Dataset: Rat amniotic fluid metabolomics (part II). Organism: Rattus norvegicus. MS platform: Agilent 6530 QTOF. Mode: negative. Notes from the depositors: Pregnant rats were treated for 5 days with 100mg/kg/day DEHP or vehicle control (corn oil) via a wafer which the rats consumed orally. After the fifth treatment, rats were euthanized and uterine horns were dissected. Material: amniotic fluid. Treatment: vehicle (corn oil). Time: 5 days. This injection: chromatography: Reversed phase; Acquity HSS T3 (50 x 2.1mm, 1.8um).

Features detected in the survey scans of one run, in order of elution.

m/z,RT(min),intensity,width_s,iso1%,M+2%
794.571,25.60,2.0e3,6,51,-
148.936,25.60,1.0e3,6,-,-
173.956,25.61,3.0e3,12,-,-
900.595,25.62,4.6e3,6,54,18
968.581,25.62,1.8e3,7,67,-
890.568,25.62,1.3e3,6,57,-
962.563,25.63,2.0e3,6,57,27
918.555,25.63,1.3e3,7,62,39
289.919,25.63,1.2e3,43,-,-
173.926,25.64,5.1e3,12,-,-
822.579,25.64,3.3e3,7,46,48
882.622,25.64,1.6e3,7,60,-
215.870,25.64,9.7e2,9,-,-
195.812,25.65,2.1e3,24,-,-
218.956,25.65,1.7e3,22,-,-
280.872,25.66,1.0e3,10,-,-
651.475,25.67,5.4e3,5,39,45
428.187,25.67,1.5e3,11,-,-
159.948,25.68,2.1e3,11,-,-
661.505,25.68,1.8e3,4,40,-
303.899,25.68,1.1e3,29,-,-
941.608,25.69,2.0e3,6,69,-
923.646,25.70,5.4e3,6,60,23
985.616,25.70,3.0e3,6,51,-
184.901,25.70,1.3e3,6,-,-
845.630,25.70,4.2e3,7,57,50
991.633,25.70,1.8e3,7,78,27
913.614,25.71,1.8e3,5,54,49
678.558,25.71,1.2e3,5,52,38
805.646,25.71,1.2e3,6,-,-
774.535,25.72,1.6e3,6,70,-
260.903,25.73,1.4e3,5,-,-
174.871,25.73,1.1e3,3,-,-
173.928,25.74,4.5e3,27,-,-
232.917,25.74,1.5e3,7,-,-
195.814,25.74,1.4e3,7,-,-
184.904,25.75,1.2e3,23,-,-
776.557,25.75,1.7e3,7,54,-
701.491,25.76,1.3e3,6,54,-
270.845,25.76,1.2e3,6,-,-
627.476,25.77,1.3e3,9,42,41
395.390,25.77,1.0e3,6,-,-
180.973,25.79,1.0e3,46,-,-
300.898,25.79,9.8e2,5,-,-
174.874,25.80,9.7e2,3,-,-
169.836,25.80,9.9e2,18,-,-
983.994,25.84,1.0e3,48,-,-
287.838,25.85,1.3e3,8,-,-
195.813,25.85,1.2e3,3,-,-
268.852,25.86,1.2e3,8,-,-
285.876,25.88,1.3e3,13,-,-
245.891,25.88,1.1e3,10,-,-
858.633,25.89,1.5e3,10,-,-
271.837,25.89,1.2e3,32,30,-
289.832,25.89,1.1e3,15,-,-
677.492,25.91,1.2e3,6,52,55
843.660,25.92,1.0e3,7,71,-
818.631,25.93,3.0e3,6,52,-
189.917,25.93,1.1e3,33,-,-
914.605,25.94,4.2e3,5,67,28
828.659,25.94,2.6e3,5,62,23
378.918,25.95,1.3e3,39,-,-
184.908,25.95,1.0e3,12,-,-
820.625,25.95,1.5e3,6,50,-
293.785,25.95,1.0e3,5,-,-
218.960,25.98,1.5e3,4,-,-
232.914,26.00,1.6e3,21,-,-
195.851,26.00,1.1e3,7,-,-
724.523,26.01,1.8e3,4,56,15
653.493,26.02,1.3e3,5,42,-
158.892,26.03,9.8e2,18,-,-
245.891,26.04,1.4e3,5,-,-
200.858,26.05,5.2e3,34,-,-
192.830,26.06,1.0e3,54,-,-
854.673,26.06,3.7e3,6,60,28
135.896,26.06,2.3e3,45,-,-
184.901,26.06,9.7e2,4,-,-
844.645,26.07,4.8e3,5,63,55
219.836,26.07,1.2e3,21,-,-
922.663,26.07,1.0e3,6,67,-
778.574,26.08,4.1e3,6,49,-
728.561,26.08,2.2e3,6,49,-
227.203,26.09,1.0e3,2,-,-
190.902,26.10,1.0e3,8,-,-
183.856,26.11,2.5e3,42,-,-
857.674,26.14,2.0e3,8,66,27
218.958,26.14,1.2e3,11,-,-
246.888,26.14,1.2e3,9,-,-
232.911,26.15,1.4e3,7,-,-
414.889,26.15,1.0e3,38,-,-
259.872,26.16,1.9e3,42,-,-
174.876,26.16,1.0e3,10,-,-
249.844,26.17,2.2e3,39,-,-
173.956,26.18,1.2e3,6,-,-
270.851,26.18,1.0e3,19,-,-
231.870,26.20,1.4e3,37,-,-
289.831,26.20,1.2e3,11,-,-
158.891,26.20,1.0e3,18,-,-
222.840,26.20,9.8e2,22,-,-
260.901,26.21,1.5e3,36,-,-
137.893,26.21,1.1e3,14,-,-
225.799,26.21,1.2e3,22,-,-
230.870,26.22,5.3e3,40,-,-
245.894,26.22,1.5e3,23,-,-
298.862,26.22,1.1e3,20,-,-
284.878,26.23,5.0e3,34,-,-
465.304,26.23,1.0e3,40,40,-
287.835,26.24,1.5e3,34,-,-
218.959,26.26,1.3e3,13,-,-
285.878,26.26,1.2e3,25,-,-
885.551,26.26,9.9e2,22,64,29
372.901,26.26,1.3e3,22,-,-
289.833,26.26,9.8e2,10,-,-
199.850,26.27,2.3e3,34,-,-
189.914,26.27,1.1e3,16,-,-
245.891,26.28,1.2e3,10,-,-
293.782,26.30,1.1e3,33,-,-
219.838,26.30,1.0e3,9,-,-
270.849,26.31,1.1e3,17,-,-
291.788,26.31,1.1e3,10,-,-
203.974,26.31,1.0e3,5,-,-
195.811,26.32,1.4e3,5,-,-
889.619,26.33,9.6e2,8,62,77
899.648,26.34,3.2e3,7,-,-
967.638,26.34,1.4e3,6,64,26
169.835,26.34,1.1e3,10,-,-
271.839,26.34,1.0e3,18,-,-
821.632,26.35,2.9e3,7,55,60
197.810,26.35,1.9e3,6,-,-
961.620,26.35,1.5e3,8,67,-
967.631,26.35,1.3e3,5,68,28
197.808,26.36,2.0e3,27,-,-
203.885,26.36,2.0e3,39,-,-
917.611,26.36,1.7e3,8,59,-
900.653,26.36,1.7e3,9,33,22
750.536,26.36,1.0e3,6,61,-
509.289,26.36,9.9e2,33,-,-
956.980,26.37,1.0e3,7,-,-
833.666,26.38,2.1e3,7,-,-
310.932,26.38,1.3e3,6,-,-
260.900,26.39,1.5e3,5,-,-
195.849,26.39,1.4e3,17,-,-
378.919,26.40,1.0e3,13,-,-
102.937,26.41,5.5e3,153,-,-
201.886,26.41,2.8e3,29,-,-
195.812,26.41,1.9e3,27,-,-
169.836,26.41,1.2e3,7,-,-
132.870,26.42,2.2e3,21,-,-
199.804,26.42,1.3e3,21,-,-
130.878,26.43,1.4e3,55,-,-
184.904,26.45,1.1e3,17,-,-
217.952,26.46,5.9e3,11,-,-
192.928,26.46,1.8e3,12,-,-
203.972,26.46,1.3e3,9,-,-
916.639,26.46,1.3e3,10,-,-
977.603,26.46,1.2e3,7,-,-
943.622,26.47,3.3e3,8,65,26
165.895,26.47,2.3e3,166,-,-
115.954,26.47,2.1e3,15,-,-
207.923,26.47,1.9e3,12,-,-
227.202,26.47,1.5e3,22,-,-
917.634,26.47,1.4e3,7,-,-
260.904,26.47,1.4e3,8,-,-
983.621,26.47,1.3e3,8,57,-
362.943,26.47,1.2e3,9,-,-
173.928,26.48,5.4e3,21,-,-
987.633,26.48,3.3e3,7,62,20
993.650,26.48,2.9e3,8,53,22
138.895,26.48,1.9e3,32,-,-
850.649,26.48,1.2e3,8,33,-
174.874,26.48,1.1e3,15,-,-
929.615,26.48,1.1e3,7,56,-
149.918,26.49,1.7e3,28,-,-
218.955,26.49,1.4e3,11,-,-
278.876,26.49,1.1e3,5,-,-
231.929,26.49,1.1e3,14,-,-
915.632,26.50,2.1e3,8,-,-
278.888,26.50,1.1e3,6,-,-
428.187,26.50,9.9e2,7,-,-
128.881,26.51,1.7e3,22,-,-
303.900,26.51,1.2e3,6,-,-
928.640,26.51,1.1e3,6,-,-
690.605,26.51,2.7e3,5,51,-
159.947,26.51,1.9e3,17,-,-
289.918,26.51,1.3e3,17,-,-
369.239,26.51,1.1e3,37,-,-
268.851,26.52,1.1e3,5,-,-
115.921,26.54,3.5e3,111,-,-
155.866,26.55,1.6e3,113,-,-
169.835,26.56,1.3e3,11,-,-
268.855,26.56,1.1e3,9,-,-
414.886,26.56,9.9e2,10,-,-
629.492,26.56,1.9e3,6,42,47
754.358,26.56,1.0e3,6,49,100
246.889,26.57,1.1e3,16,-,-
339.200,26.59,3.3e3,82,-,-
328.891,26.60,1.1e3,54,-,-
378.922,26.60,1.0e3,5,-,-
270.852,26.60,1.0e3,8,-,-
184.903,26.61,1.0e3,6,-,-
218.957,26.61,1.1e3,9,-,-
278.893,26.61,1.0e3,3,-,-
285.878,26.64,1.4e3,27,-,-
189.917,26.64,1.2e3,12,-,-
298.863,26.65,9.7e2,11,-,-
289.832,26.67,1.1e3,12,-,-
291.791,26.67,1.1e3,11,-,-
287.835,26.68,1.7e3,45,-,-
259.871,26.69,1.8e3,20,-,-
199.850,26.70,2.2e3,21,-,-
269.841,26.70,1.1e3,55,-,-
219.838,26.70,1.0e3,11,-,-
232.914,26.71,1.5e3,63,-,-
174.874,26.71,1.1e3,8,-,-
190.901,26.71,9.8e2,7,-,-
201.885,26.73,2.6e3,8,-,-
195.848,26.73,1.0e3,4,-,-
245.893,26.74,1.3e3,16,-,-
291.786,26.74,1.1e3,11,-,-
926.674,26.74,1.0e3,8,36,-
256.235,26.74,9.8e2,10,-,-
192.928,26.76,1.1e3,28,-,-
260.900,26.77,1.7e3,25,-,-
508.874,26.78,1.1e3,40,-,-
291.790,26.79,1.0e3,5,-,-
289.830,26.80,1.0e3,8,-,-
195.850,26.81,1.2e3,7,-,-
201.883,26.81,2.4e3,4,-,-
300.900,26.82,1.1e3,48,-,-
414.890,26.82,1.1e3,16,-,-
219.837,26.83,1.2e3,22,-,-
246.888,26.84,1.2e3,18,-,-
184.906,26.84,1.2e3,10,-,-
218.959,26.85,1.5e3,19,-,-
655.507,26.86,1.2e3,7,49,-
130.877,26.86,1.1e3,9,-,-
174.880,26.86,1.0e3,5,-,-
833.679,26.87,1.3e3,9,57,-
268.852,26.87,1.1e3,6,-,-
245.891,26.87,1.0e3,4,-,-
372.901,26.89,1.2e3,31,-,-
222.846,26.89,9.8e2,4,-,-
679.510,26.90,1.2e3,7,-,-
465.305,26.91,1.2e3,49,-,-
689.536,26.91,1.0e3,6,44,-
304.913,26.91,2.0e3,150,-,-
173.957,26.91,1.1e3,3,-,-
249.844,26.92,2.3e3,63,-,-
171.138,26.95,1.1e3,23,-,-
218.962,26.95,1.1e3,3,-,-
259.872,26.96,1.9e3,61,-,-
222.843,26.97,1.1e3,3,-,-
271.837,26.97,1.1e3,25,-,-
256.234,26.97,9.7e2,9,-,-
794.566,26.99,1.1e3,7,44,-
778.569,26.99,1.1e3,5,-,-
268.856,27.00,1.1e3,23,-,-
845.676,27.01,2.8e3,9,69,-
778.560,27.01,1.2e3,4,64,-
184.905,27.01,1.0e3,11,-,-
269.839,27.01,1.2e3,16,-,-
201.884,27.03,2.6e3,17,-,-
245.893,27.04,1.3e3,29,-,-
270.851,27.04,9.9e2,25,-,-
159.946,27.05,1.0e3,35,-,-
859.691,27.06,2.4e3,10,66,-
219.835,27.06,1.1e3,44,-,-
189.916,27.07,1.3e3,24,-,-
291.790,27.07,1.0e3,18,-,-
278.899,27.09,9.8e2,9,-,-
130.878,27.10,1.1e3,24,-,-
246.888,27.11,1.0e3,15,-,-
269.840,27.12,1.2e3,23,-,-
231.870,27.15,1.7e3,60,-,-
260.901,27.15,1.7e3,22,-,-
158.892,27.15,1.1e3,141,-,-
222.844,27.15,1.0e3,6,-,-
218.960,27.16,1.4e3,11,-,-
942.635,27.19,2.8e3,7,76,32
846.662,27.19,2.5e3,8,52,48
856.689,27.20,2.4e3,7,-,-
184.908,27.21,1.1e3,8,-,-
369.239,27.21,1.0e3,11,-,-
115.953,27.23,1.0e3,21,-,-
215.874,27.25,9.8e2,7,-,-
246.891,27.26,9.8e2,7,-,-
285.878,27.30,1.5e3,33,-,-
232.916,27.31,1.4e3,4,-,-
195.852,27.31,1.0e3,4,-,-
752.551,27.32,3.3e3,6,55,20
372.903,27.32,1.1e3,7,-,-
656.577,27.33,1.5e3,7,44,51
218.961,27.33,1.2e3,4,-,-
231.872,27.34,1.4e3,12,-,-
666.604,27.34,1.2e3,6,55,-
225.798,27.35,1.0e3,24,-,-
260.900,27.38,1.7e3,20,-,-
232.914,27.40,1.3e3,3,-,-
246.889,27.40,1.1e3,5,-,-
287.836,27.41,1.6e3,29,-,-
189.917,27.41,1.0e3,9,-,-
251.844,27.41,9.7e2,8,-,-
218.959,27.42,1.4e3,29,-,-
174.879,27.42,1.1e3,15,-,-
372.903,27.42,9.9e2,4,-,-
137.894,27.43,1.2e3,60,-,-
245.892,27.45,1.3e3,78,-,-
298.860,27.47,1.1e3,34,-,-
352.918,27.48,9.8e2,40,-,-
378.915,27.49,1.2e3,6,-,-
414.888,27.51,1.1e3,40,-,-
192.927,27.52,9.8e2,39,-,-
682.591,27.53,4.9e3,7,46,42
692.620,27.53,4.1e3,6,42,11
378.918,27.53,1.3e3,125,-,-
190.903,27.55,1.2e3,14,-,-
369.240,27.55,1.1e3,15,-,-
260.903,27.56,1.7e3,5,-,-
300.901,27.56,1.1e3,35,-,-
138.895,27.57,1.2e3,5,-,-
199.851,27.58,2.2e3,55,-,-
201.878,27.58,1.8e3,5,-,-
184.911,27.59,9.6e2,4,-,-
285.878,27.61,1.4e3,13,-,-
231.872,27.63,1.3e3,6,-,-
260.898,27.64,1.3e3,3,-,-
414.887,27.65,1.2e3,8,-,-
249.843,27.66,1.8e3,24,-,-
289.832,27.66,1.0e3,48,-,-
102.933,27.69,4.5e3,4,-,-
102.952,27.69,2.9e3,4,-,-
508.874,27.69,9.6e2,36,-,-
291.785,27.70,9.7e2,5,-,-
260.902,27.72,1.5e3,13,-,-
174.878,27.73,1.0e3,18,-,-
160.841,27.74,1.8e3,28,-,-
159.948,27.74,1.5e3,6,-,-
138.894,27.76,1.4e3,31,-,-
231.872,27.76,1.1e3,3,-,-
132.870,27.77,2.3e3,25,-,-
927.680,27.77,2.0e3,10,-,-
197.811,27.77,1.7e3,11,-,-
195.813,27.77,1.5e3,9,-,-
169.834,27.78,1.2e3,11,-,-
945.643,27.78,1.1e3,10,69,-
173.928,27.79,3.3e3,56,-,-
849.664,27.79,2.1e3,10,58,47
165.895,27.79,1.9e3,49,-,-
137.893,27.79,1.1e3,17,-,-
989.652,27.79,1.0e3,9,77,-
928.684,27.80,1.4e3,10,-,-
269.839,27.80,1.3e3,31,-,-
115.953,27.80,1.2e3,14,-,-
197.808,27.81,1.5e3,18,-,-
260.898,27.81,1.4e3,5,-,-
207.923,27.81,1.0e3,17,-,-
293.782,27.81,9.9e2,10,-,-
201.885,27.81,2.6e3,26,-,-
159.946,27.81,1.1e3,23,-,-
414.888,27.83,1.2e3,14,-,-
174.877,27.83,9.7e2,10,-,-
130.878,27.84,1.2e3,68,-,-
189.915,27.85,1.0e3,21,-,-
169.835,27.86,1.2e3,5,-,-
271.836,27.86,1.1e3,29,-,-
778.567,27.87,2.6e3,8,60,29
372.901,27.88,1.3e3,76,-,-
682.597,27.88,1.1e3,8,59,46
201.882,27.90,1.9e3,4,-,-
102.939,27.91,3.8e3,7,-,-
102.936,27.91,4.5e3,22,-,-
268.861,27.91,9.7e2,4,-,-
232.913,27.95,1.5e3,35,-,-
246.888,27.95,1.2e3,24,-,-
369.240,27.95,1.2e3,26,33,-
249.846,27.96,1.4e3,7,-,-
192.928,28.00,1.1e3,17,-,-
482.876,28.01,1.0e3,41,-,-
189.916,28.03,1.3e3,15,-,-
231.870,28.06,1.5e3,33,-,-
197.807,28.07,1.2e3,7,-,-
260.901,28.08,1.6e3,32,-,-
796.576,28.08,1.3e3,8,60,-
137.894,28.08,1.2e3,43,-,-
289.831,28.08,9.8e2,30,-,-
417.241,28.10,1.8e3,42,-,-
259.871,28.10,1.6e3,55,-,-
780.583,28.16,1.7e3,7,63,24
195.852,28.17,1.1e3,10,-,-
169.834,28.18,1.1e3,17,-,-
766.565,28.20,1.1e3,8,51,-
219.838,28.22,1.1e3,6,-,-
102.933,28.26,3.7e3,8,-,-
285.878,28.26,1.2e3,28,-,-
278.906,28.26,1.1e3,14,-,-
192.926,28.29,1.1e3,28,-,-
102.939,28.30,3.9e3,6,-,-
249.844,28.30,1.9e3,75,-,-
232.914,28.31,1.5e3,22,-,-
207.923,28.32,9.8e2,12,-,-
